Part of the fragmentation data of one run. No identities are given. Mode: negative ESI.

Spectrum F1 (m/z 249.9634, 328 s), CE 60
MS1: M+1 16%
strong (>30%): 68.9958 112.9857 113.9890 69.9991
medium (5-30%): 60.9871 155.9772 154.9742 61.9883 58.9915

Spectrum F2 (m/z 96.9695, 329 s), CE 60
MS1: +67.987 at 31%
strong (>30%): 78.9591
medium (5-30%): 96.9696

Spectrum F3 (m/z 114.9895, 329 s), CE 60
strong (>30%): 68.9958
medium (5-30%): 97.9314

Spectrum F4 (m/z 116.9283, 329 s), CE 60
strong (>30%): 116.9286 99.9258

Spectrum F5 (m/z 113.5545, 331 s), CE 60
strong (>30%): 68.9958 69.9991

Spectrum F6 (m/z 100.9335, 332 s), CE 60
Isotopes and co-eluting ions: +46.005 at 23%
strong (>30%): 100.9336
medium (5-30%): 83.9309

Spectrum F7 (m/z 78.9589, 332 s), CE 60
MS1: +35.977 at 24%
strong (>30%): 78.9591
weak (<5%): 62.9641

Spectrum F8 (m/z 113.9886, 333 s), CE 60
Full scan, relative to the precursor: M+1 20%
strong (>30%): 68.9958 69.9991
medium (5-30%): 113.9889

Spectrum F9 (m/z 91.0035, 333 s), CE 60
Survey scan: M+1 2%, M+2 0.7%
strong (>30%): 73.4862 53.3909 54.0679 57.4061 53.6146

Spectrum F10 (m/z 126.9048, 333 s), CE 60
strong (>30%): 126.9050
weak (<5%): 82.0105 74.9907

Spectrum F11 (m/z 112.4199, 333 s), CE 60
strong (>30%): 68.9957

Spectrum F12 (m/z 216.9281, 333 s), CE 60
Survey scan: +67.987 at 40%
strong (>30%): 78.9591 96.9696

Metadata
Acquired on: Thermo Q Exactive Orbitrap
Preparation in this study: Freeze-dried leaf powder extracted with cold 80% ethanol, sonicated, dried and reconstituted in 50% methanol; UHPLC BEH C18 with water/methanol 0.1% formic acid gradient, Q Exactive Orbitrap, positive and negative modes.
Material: salicylic acid, abscisic acid, jasmonic acid, hydroxytyrosol mix
Method: negative mode
Run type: standard
Sample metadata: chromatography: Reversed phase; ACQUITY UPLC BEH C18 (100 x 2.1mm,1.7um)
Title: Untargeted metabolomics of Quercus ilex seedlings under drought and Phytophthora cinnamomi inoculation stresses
